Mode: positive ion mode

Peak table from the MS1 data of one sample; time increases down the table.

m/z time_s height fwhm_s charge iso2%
670.589 965 7.2e1 6 - -
349.294 965 4.4e1 7 - -
745.603 965 2.9e1 4 - -
557.466 965 1.0e2 41 - -
672.540 965 6.9e1 9 - -
690.680 965 6.3e1 7 - -
433.344 965 6.1e1 4 - -
660.496 965 5.7e1 4 - -
397.337 965 5.6e1 3 - -
707.496 965 4.9e1 5 - -
583.593 965 4.9e1 5 - -
102.091 965 3.9e1 6 - -
540.555 966 9.4e1 4 - -
408.360 966 8.8e1 19 - -
439.383 966 8.4e1 2 - -
449.378 966 7.7e1 8 - -
515.427 966 7.6e1 7 - -
437.384 966 7.0e1 3 - -
399.307 966 6.6e1 11 - -
682.465 966 5.5e1 4 - -
431.335 966 4.3e1 5 - -
751.524 966 4.3e1 3 - -
352.302 966 3.9e1 4 - -
613.524 966 7.7e1 7 - -
448.384 966 6.1e1 8 - -
223.991 966 5.4e1 12 - -
720.691 966 3.1e1 4 - -
634.630 967 1.0e2 10 - -
425.370 967 8.1e1 10 - -
481.443 967 8.0e1 5 - -
426.399 967 7.4e1 8 - -
478.430 967 6.9e1 10 - -
583.494 967 6.5e1 4 - -
610.628 967 6.3e1 5 1 -
666.686 967 5.1e1 4 - -
444.348 967 4.3e1 7 - -
511.389 967 3.9e1 4 - -
659.625 967 3.8e1 4 - -
405.328 967 3.5e1 6 - -
112.089 967 2.9e1 16 - -
